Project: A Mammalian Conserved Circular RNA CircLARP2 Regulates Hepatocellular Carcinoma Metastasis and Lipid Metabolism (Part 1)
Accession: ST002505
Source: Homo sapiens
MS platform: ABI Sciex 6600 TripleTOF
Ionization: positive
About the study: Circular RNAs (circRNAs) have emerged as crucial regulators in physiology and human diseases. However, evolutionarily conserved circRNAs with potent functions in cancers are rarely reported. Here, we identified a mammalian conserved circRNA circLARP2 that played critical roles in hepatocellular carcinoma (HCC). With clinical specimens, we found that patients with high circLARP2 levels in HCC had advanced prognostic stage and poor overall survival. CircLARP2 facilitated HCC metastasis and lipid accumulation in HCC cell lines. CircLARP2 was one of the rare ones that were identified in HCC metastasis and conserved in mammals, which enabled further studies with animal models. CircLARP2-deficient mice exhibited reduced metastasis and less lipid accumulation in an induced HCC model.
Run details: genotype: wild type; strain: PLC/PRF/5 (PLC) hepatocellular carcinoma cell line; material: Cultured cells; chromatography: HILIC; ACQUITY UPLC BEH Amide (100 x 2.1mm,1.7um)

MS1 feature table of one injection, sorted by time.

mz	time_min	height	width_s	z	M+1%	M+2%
845.7402	16.60	1.5e7	22	-	-	-
1459.0348	16.60	1.2e7	18	1	87	70
1463.9886	16.60	6.3e6	6	1	83	-
587.5021	16.60	3.2e6	9	-	-	-
1042.8381	16.60	3.1e6	7	1	60	20
849.6929	16.60	2.8e6	8	1	50	-
615.5335	16.60	2.5e6	10	-	-	-
1487.0651	16.60	2.4e6	11	1	87	-
856.7370	16.60	1.8e6	18	1	70	-
520.5080	16.61	1.1e7	6	1	37	-
744.6486	16.61	5.0e6	6	-	-	-
367.3352	16.61	1.8e6	8	1	37	-
264.2680	16.62	2.3e6	7	-	-	-
899.7100	16.64	4.1e6	5	1	69	27
778.7631	16.64	2.8e6	6	1	53	-
763.5978	16.64	2.2e6	5	1	44	-
875.7079	16.64	1.6e6	8	1	57	-
373.2729	16.64	1.5e6	6	-	-	-
873.6970	16.64	1.4e6	4	-	-	-
868.7371	16.66	1.2e7	6	1	60	-
786.6739	16.66	7.9e6	6	1	64	19
804.7784	16.66	6.4e6	5	1	57	18
925.7240	16.66	3.1e6	5	1	60	25
518.4923	16.66	2.2e6	7	1	43	-
877.7259	16.66	1.9e6	5	1	66	-
546.5235	16.66	1.8e6	5	1	39	-
369.3508	16.67	1.2e7	11	1	28	-
754.6899	16.67	3.6e6	5	1	55	-
813.6831	16.67	2.7e6	36	-	-	-
649.5173	16.67	2.5e6	7	1	38	-
621.4865	16.67	2.3e6	5	1	44	-
785.6589	16.67	2.1e6	6	-	-	-
811.6771	16.67	2.1e6	6	1	53	-
903.7422	16.67	2.0e6	5	1	53	-
509.4557	16.67	1.8e6	10	1	46	-
1468.0318	16.67	1.7e6	7	1	138	-
522.5229	16.67	1.7e6	6	-	-	-
1022.8143	16.67	1.7e6	5	1	75	-
481.4242	16.67	1.4e6	4	-	-	-
780.7059	16.68	1.9e7	6	1	59	24
808.7349	16.68	1.8e7	6	1	54	15
535.4711	16.68	6.9e6	8	1	36	-
1399.9597	16.68	5.0e6	9	1	87	-
507.4398	16.68	2.7e6	6	1	47	-
978.8338	16.68	2.4e6	15	1	72	-
1485.0501	16.68	1.9e6	9	1	68	-
1377.9780	16.70	1.7e7	7	1	87	36
561.4868	16.70	7.4e6	10	1	36	-
953.8209	16.70	2.5e6	13	-	-	-
1395.0043	16.71	1.3e7	7	1	80	38
997.8647	16.71	1.2e7	7	1	76	24
561.5566	16.71	6.4e6	6	1	42	-
1276.3512	16.71	2.3e6	6	1	112	-
762.5903	16.71	1.9e6	27	-	-	-
752.7478	16.71	1.8e6	7	1	41	-
1049.8965	16.73	2.1e7	8	1	78	25
1425.9737	16.73	1.8e7	10	1	88	-
860.7679	16.73	1.8e7	9	1	58	-
946.7839	16.73	1.7e7	8	1	65	-
974.8143	16.73	9.5e6	8	1	72	-
1075.9123	16.73	7.3e6	9	1	76	29
745.6521	16.73	2.9e6	5	-	-	-
716.6170	16.73	2.6e6	7	1	46	-
533.4554	16.73	2.4e6	7	1	36	-
883.7562	16.73	2.2e6	13	-	-	-
814.6862	16.73	1.8e6	12	-	-	-
1531.1281	16.73	1.5e6	8	1	117	39
1501.0818	16.77	9.6e6	8	1	87	47
972.7996	16.77	4.3e6	14	1	63	-
1467.9523	16.77	1.5e6	9	-	-	-
1000.8280	16.78	2.7e6	12	-	-	-
409.3820	16.78	1.6e6	6	-	-	-
1478.0007	16.80	1.4e7	9	1	95	49
952.8171	16.80	5.1e6	13	-	-	-
858.7529	16.81	9.9e6	18	1	65	-
925.8024	16.83	1.9e7	6	1	39	-
886.7842	16.83	6.7e6	8	1	61	-
875.7098	16.83	3.6e6	6	1	50	-
1006.8196	16.83	2.5e6	3	1	91	-
597.4863	16.83	2.3e6	7	1	36	-
1001.8335	16.83	1.7e6	10	-	-	-
952.7732	16.84	9.6e6	4	1	81	-
695.5022	16.84	8.3e6	4	1	45	13
980.8029	16.84	6.5e6	4	1	73	-
778.7627	16.84	4.6e6	3	1	52	-
978.7873	16.84	4.4e6	5	1	76	-
786.7683	16.84	3.9e6	4	1	52	-
1482.0390	16.84	3.8e6	7	1	94	44
901.7250	16.84	3.4e6	20	-	-	-
912.7983	16.84	3.3e6	6	-	-	-
804.7786	16.84	3.1e6	5	-	-	-
1026.8427	16.84	1.6e6	11	1	46	-
571.4713	16.84	1.5e6	15	-	-	-
908.7688	16.85	1.3e7	5	1	56	-
1418.0085	16.85	1.1e7	8	1	115	-
934.7843	16.85	8.8e6	7	1	72	-
1435.0342	16.85	8.6e6	17	1	81	43
936.7973	16.85	6.8e6	5	1	64	-
1063.9130	16.85	4.7e6	9	1	59	29
1391.9923	16.85	4.4e6	9	1	91	49
962.8149	16.85	4.3e6	6	1	59	30
882.7543	16.85	3.3e6	18	-	-	-
1489.0793	16.85	1.5e6	11	1	81	-
1467.0106	16.87	3.1e6	10	-	-	-
338.3411	16.87	2.5e6	116	-	-	-
1444.0240	16.88	1.6e7	8	1	85	-
1461.0500	16.88	1.1e7	15	1	86	53
890.8146	16.88	8.8e6	8	-	-	-
878.8143	16.88	6.1e6	6	1	53	-
864.7982	16.88	5.4e6	5	1	55	-
815.6507	16.88	5.3e6	7	1	70	-
773.6607	16.88	4.7e6	6	1	42	-
1439.9901	16.88	3.1e6	9	1	87	-
617.5492	16.88	2.7e6	9	1	38	-
906.8388	16.88	1.9e6	7	-	-	-
852.7860	16.88	1.7e6	8	-	-	-
1037.8962	16.90	5.6e6	10	1	72	25
1602.3797	16.90	2.8e6	5	1	99	80
1597.4239	16.90	2.2e6	4	1	88	-
1577.3674	16.90	1.8e6	4	-	-	-
841.6668	16.91	9.5e6	7	1	69	25
1466.0066	16.91	3.7e6	9	-	-	-
803.7103	16.91	3.4e6	5	1	54	-
1623.4411	16.91	2.0e6	4	1	134	-
1024.8305	16.91	2.0e6	9	1	73	-
928.7419	16.91	1.8e6	7	-	-	-
904.8299	16.93	8.0e6	8	1	61	-
867.6827	16.93	7.6e6	8	1	69	27
891.8181	16.93	3.6e6	7	-	-	-
1628.3967	16.93	3.1e6	6	1	125	81
1654.4120	16.93	2.7e6	5	1	97	60
1350.3717	16.93	2.2e6	6	1	114	-
1011.8816	16.93	1.9e6	10	1	81	-
1468.0165	16.93	1.6e6	10	-	-	-
930.8460	16.94	4.8e6	10	1	73	32
829.7261	16.94	4.6e6	8	1	54	-
917.8349	16.94	2.6e6	11	-	-	-
1470.0383	16.94	2.0e6	8	-	-	-
1353.3686	16.94	1.7e6	6	1	60	-
1487.0669	16.94	1.5e6	8	1	82	-
1681.4319	16.94	1.4e6	5	-	-	-
609.5232	16.97	2.5e6	5	-	-	-
877.7240	16.99	1.7e7	17	1	65	24
982.8188	16.99	6.4e6	5	1	62	17
893.6978	16.99	3.6e6	6	1	61	-
937.7591	16.99	1.5e6	4	-	-	-
1451.0600	17.00	1.3e7	8	1	45	16
1427.9901	17.00	1.3e7	9	1	88	-
954.7904	17.00	1.1e7	6	1	68	34
815.6987	17.00	4.5e6	4	1	43	-
1482.0315	17.00	3.6e6	9	-	-	-
697.5173	17.00	3.2e6	5	1	58	-
746.8462	17.00	3.1e6	4	1	49	-
956.8601	17.00	3.0e6	5	1	56	-
1449.9702	17.00	1.4e6	14	1	92	-
630.6172	17.00	1.4e6	15	-	-	-
928.7740	17.01	4.9e6	3	1	61	-
671.5024	17.01	3.9e6	5	1	53	-
942.8469	17.01	2.5e6	6	1	89	-
910.7838	17.02	1.4e7	7	1	65	-
884.7680	17.02	1.3e7	7	1	66	-
605.5425	17.02	1.2e7	9	-	-	-
520.5080	17.02	1.0e7	4	1	35	-
939.8181	17.02	3.5e6	8	-	-	-
264.2680	17.02	2.5e6	4	-	-	-
1379.9936	17.02	1.9e6	10	1	85	44
1454.0045	17.03	1.1e7	8	1	84	-
1480.0197	17.03	8.0e6	9	1	82	-
855.7418	17.03	5.1e6	8	1	72	-
627.5334	17.03	4.4e6	12	-	-	-
697.5909	17.03	4.3e6	6	1	48	-
742.6489	17.03	3.7e6	5	1	53	-
257.2258	17.03	2.7e6	4	-	-	-
1503.0980	17.03	2.6e6	10	1	72	51
259.2414	17.03	2.0e6	4	-	-	-
1397.0177	17.03	1.5e6	8	1	90	-
548.5391	17.03	1.4e6	5	-	-	-
1077.9280	17.05	2.1e7	7	1	80	28
599.5023	17.05	1.2e7	7	1	49	-
1411.2007	17.05	6.3e6	4	1	88	41
1006.8756	17.05	3.6e6	6	1	41	-
943.7128	17.05	2.4e6	6	1	76	-
546.5233	17.05	2.3e6	4	-	-	-
980.8534	17.05	2.3e6	3	-	-	-
992.8605	17.05	2.2e6	5	1	62	-
969.7277	17.05	1.9e6	4	1	79	-
287.2726	17.05	1.7e6	5	-	-	-
736.5490	17.05	1.4e6	4	-	-	-
927.7396	17.06	1.5e7	6	1	66	-
931.7502	17.06	1.5e7	4	1	66	24
649.5177	17.06	1.4e7	5	1	42	-
953.7559	17.06	1.1e7	6	1	66	-
623.5020	17.06	9.5e6	6	1	44	-
905.7572	17.06	8.7e6	4	1	57	-
606.5521	17.06	3.6e6	10	1	24	-
243.2103	17.06	3.1e6	6	-	-	-
902.7273	17.06	2.8e6	6	-	-	-
965.8344	17.06	2.4e6	14	-	-	-
735.5466	17.06	1.8e6	5	-	-	-
1484.0530	17.06	1.6e6	13	1	83	-
1032.8931	17.06	1.6e6	4	-	-	-
1501.9974	17.06	1.3e6	11	-	-	-
980.8037	17.07	3.2e6	5	1	92	-
1001.8345	17.07	2.2e6	15	-	-	-
723.5336	17.07	2.0e6	4	1	67	-
507.4766	17.07	1.4e6	7	-	-	-
621.4864	17.08	2.0e7	6	1	44	-
782.7217	17.08	1.8e7	7	1	56	17
1025.8966	17.08	1.8e7	7	1	62	21
509.4556	17.08	1.0e7	6	1	31	-
537.4876	17.08	8.4e6	7	1	45	-
904.7742	17.08	7.6e6	7	-	-	-
974.8149	17.08	6.4e6	15	1	92	-
595.4706	17.08	5.6e6	5	1	51	-
787.6755	17.08	2.1e6	6	1	79	-
817.7260	17.08	2.0e6	4	1	45	-
878.7613	17.10	1.7e7	4	1	68	-
813.6921	17.10	1.2e7	6	1	60	-
883.7128	17.10	4.8e6	5	1	47	-
852.7486	17.10	3.2e6	4	1	75	-
829.6672	17.10	1.9e6	7	1	77	-
1073.8931	17.10	1.5e6	7	-	-	-
906.7890	17.11	6.0e6	11	-	-	-
855.6825	17.11	4.6e6	6	1	51	41
918.8452	17.11	4.3e6	6	1	65	-
956.8059	17.12	3.5e6	4	1	78	-
269.2106	17.12	2.1e6	203	-	-	-
843.7413	17.12	1.7e6	6	1	74	-
653.5473	17.12	1.6e6	9	-	-	-
865.7239	17.13	2.2e7	8	1	61	18
881.6998	17.13	4.1e6	6	1	52	-
930.7913	17.13	3.5e6	4	1	84	-
958.8197	17.13	2.9e6	7	1	67	24
1002.8431	17.13	2.7e6	16	-	-	-
909.7288	17.13	2.6e6	6	1	41	-
1426.3881	17.13	2.4e6	4	1	72	58
985.8373	17.13	1.4e6	7	-	-	-
587.5022	17.15	7.0e6	7	1	40	-
591.5329	17.15	6.3e6	11	1	43	-
647.5024	17.15	6.3e6	6	1	44	-
1420.0210	17.15	4.3e6	7	-	-	-
669.5569	17.15	3.3e6	6	-	-	-
1464.0704	17.15	2.2e6	6	1	53	-
816.7021	17.15	1.4e6	9	-	-	-
914.8150	17.16	1.9e7	7	1	67	-
1438.0543	17.16	1.8e6	7	-	-	-
1442.0055	17.16	1.6e6	9	1	85	-
891.7393	17.17	8.6e6	6	1	58	18
971.7430	17.17	1.7e6	5	-	-	-
664.6013	17.17	1.4e6	6	-	-	-
978.8452	17.18	2.1e7	8	1	64	32
955.7712	17.18	9.3e6	6	1	47	-
878.7256	17.18	5.4e6	6	-	-	-
383.3301	17.18	2.9e6	7	1	37	-
966.8432	17.18	1.5e6	8	-	-	-
880.7758	17.20	1.5e7	5	1	62	25
625.5180	17.20	1.5e7	5	1	48	-
907.7786	17.20	8.6e6	6	-	-	-
651.5336	17.20	8.4e6	6	-	-	-
908.8054	17.20	7.7e6	6	1	67	-
885.7284	17.20	6.7e6	3	-	-	-
695.5726	17.20	6.2e6	3	1	51	-
940.8303	17.20	5.7e6	4	1	64	-
919.7140	17.20	5.7e6	4	1	54	36
982.8192	17.20	4.8e6	3	1	59	-
933.7941	17.20	4.3e6	9	-	-	-
945.7294	17.20	4.0e6	5	1	89	30
690.6173	17.20	3.4e6	4	-	-	-
1091.9440	17.20	2.6e6	5	-	-	-
673.5178	17.20	2.5e6	4	-	-	-
1005.8659	17.20	2.5e6	5	-	-	-
509.4917	17.20	2.3e6	4	1	36	-
859.7144	17.20	2.0e6	3	-	-	-
911.7422	17.20	2.0e6	4	-	-	-
982.8765	17.20	1.9e6	6	-	-	-
990.8448	17.20	1.9e6	3	-	-	-
968.8605	17.20	1.8e6	5	1	54	-
1010.8502	17.20	1.6e6	4	1	68	-
912.7989	17.21	1.4e7	6	1	80	-
1065.9293	17.21	1.0e7	6	1	72	25
535.5075	17.21	9.6e6	4	-	-	-
936.7989	17.21	8.9e6	16	1	66	-
962.8144	17.21	5.8e6	5	1	76	-
609.5232	17.21	4.1e6	3	-	-	-
561.5234	17.21	2.8e6	7	-	-	-
598.4892	17.21	2.0e6	3	-	-	-
217.1066	17.21	2.0e6	96	-	-	-
674.5210	17.21	2.0e6	2	-	-	-
869.6977	17.22	1.4e7	10	1	58	21
1039.9125	17.22	5.1e6	6	1	60	-
624.5052	17.22	2.3e6	4	-	-	-
571.4704	17.22	1.6e6	2	-	-	-
843.6827	17.24	5.4e6	7	1	54	-
801.6930	17.24	5.3e6	9	1	67	-
1710.4751	17.24	5.3e6	9	-	-	-
977.8339	17.25	2.2e7	14	-	-	-
932.8611	17.25	1.9e7	8	-	-	-
906.8412	17.25	9.1e6	8	1	60	-
1658.4431	17.25	6.6e6	6	1	89	59
934.8688	17.25	3.9e6	8	-	-	-
677.5502	17.25	3.7e6	4	-	-	-
1633.4290	17.25	2.9e6	3	-	-	-
831.7421	17.26	1.8e7	6	1	46	30
857.7579	17.26	1.4e7	8	1	59	21
1679.5066	17.26	1.4e7	6	1	128	62
311.2575	17.26	3.1e6	6	-	-	-
1653.4905	17.28	1.1e7	5	1	124	68
919.8483	17.28	1.0e7	7	-	-	-
1705.5215	17.28	9.0e6	6	1	133	81
521.4558	17.28	8.8e6	15	1	41	-
1684.4608	17.28	7.4e6	7	1	102	76
1711.4783	17.28	5.8e6	8	-	-	-
1627.4757	17.28	5.4e6	4	1	106	-
265.2520	17.28	3.2e6	5	-	-	-
217.8329	17.28	3.2e6	8	-	-	-
958.8763	17.29	1.3e7	8	1	70	35
933.8659	17.29	1.2e7	8	-	-	-
495.4395	17.29	3.1e6	9	-	-	-
897.7200	17.29	3.0e6	11	-	-	-
882.7534	17.29	2.8e6	16	-	-	-
1435.0401	17.29	2.3e6	8	-	-	-
820.7361	17.29	1.9e6	9	-	-	-
944.8634	17.30	1.0e7	8	1	71	-
1712.4839	17.32	4.7e6	9	-	-	-
1731.5358	17.32	3.7e6	6	1	104	-
1451.0618	17.32	3.0e6	7	-	-	-
982.8199	17.32	2.9e6	3	-	-	-
1460.0532	17.32	2.4e6	5	1	110	-
597.4866	17.32	2.0e6	5	-	-	-
1431.0103	17.32	1.9e6	8	-	-	-
547.4712	17.33	1.2e7	14	1	36	-
895.7134	17.33	1.1e7	6	1	63	-
938.8158	17.33	9.8e6	9	1	75	-
970.8776	17.33	3.4e6	6	-	-	-
804.7416	17.33	3.0e6	4	-	-	-
1737.4959	17.33	3.0e6	4	1	99	-
630.5526	17.35	3.9e6	9	-	-	-
1406.0071	17.35	2.3e6	5	-	-	-
894.7919	17.36	4.3e6	4	-	-	-
984.8919	17.36	3.6e6	6	1	81	-
958.8227	17.36	2.7e6	4	-	-	-
883.7748	17.37	1.0e7	10	1	64	-
921.7298	17.37	7.3e6	6	1	62	-
964.8304	17.37	5.2e6	10	1	72	-
338.3411	17.37	2.5e6	16	-	-	-
520.5077	17.37	2.5e6	12	-	-	-
947.7420	17.37	2.5e6	3	-	-	-
286.2370	17.37	2.0e6	10	-	-	-
1433.0249	17.37	1.9e6	7	-	-	-
609.5235	17.37	1.7e6	4	-	-	-
742.6482	17.38	1.7e7	6	1	57	-
931.7713	17.38	1.4e7	11	-	-	-
830.7586	17.38	4.1e6	6	1	48	-
981.7866	17.38	2.8e6	3	-	-	-
256.2630	17.38	2.2e6	11	-	-	-
1450.0568	17.38	1.5e6	3	-	-	-
627.5336	17.39	1.7e7	6	1	45	-
747.6041	17.39	9.8e6	3	1	44	-
507.4764	17.39	8.8e6	6	1	42	-
946.8779	17.39	8.0e6	5	1	70	-
716.6324	17.39	7.0e6	4	1	58	-
955.7720	17.39	7.0e6	4	1	47	-
573.4868	17.39	6.9e6	8	1	49	-
972.8929	17.39	5.5e6	5	-	-	-
960.8341	17.39	5.3e6	5	-	-	-
984.8347	17.39	5.0e6	5	1	66	-
920.8587	17.39	4.8e6	4	1	53	-
274.2735	17.39	4.7e6	12	-	-	-
856.7738	17.39	4.1e6	9	-	-	-
1002.8464	17.39	2.7e6	8	-	-	-
990.8470	17.39	2.6e6	4	-	-	-
1407.0080	17.39	1.8e6	5	-	-	-
632.5683	17.39	1.5e6	5	-	-	-
883.7161	17.40	8.2e6	6	1	70	-
721.5879	17.40	5.2e6	4	-	-	-
834.7878	17.40	4.7e6	9	1	66	-
871.7728	17.40	4.2e6	5	1	73	39
785.6981	17.40	3.4e6	5	1	65	-
857.6981	17.40	3.0e6	7	-	-	-
637.5544	17.40	2.7e6	3	-	-	-
617.5492	17.42	1.6e7	7	1	46	-
806.7580	17.42	1.3e7	8	1	62	-
780.7420	17.42	9.4e6	6	1	66	24
562.5267	17.42	7.8e6	9	-	-	-
481.4612	17.42	6.6e6	5	1	36	-
937.7601	17.42	5.2e6	7	1	77	-
533.4922	17.42	3.5e6	8	-	-	-
811.7136	17.42	3.5e6	8	1	80	-
789.7319	17.42	2.4e6	7	-	-	-
611.5032	17.42	1.5e6	7	-	-	-
509.4565	17.42	1.4e6	6	-	-	-
911.7442	17.43	1.3e7	6	1	77	-
509.4922	17.43	9.9e6	7	1	42	-
845.7577	17.43	6.4e6	5	1	52	28
909.7291	17.43	4.8e6	7	1	56	-
1246.1420	17.43	2.7e6	4	-	-	-
754.7271	17.43	1.9e6	5	-	-	-
815.7461	17.43	1.7e6	8	-	-	-
991.9181	17.44	1.6e7	4	1	83	33
243.2103	17.44	1.3e7	6	1	26	-
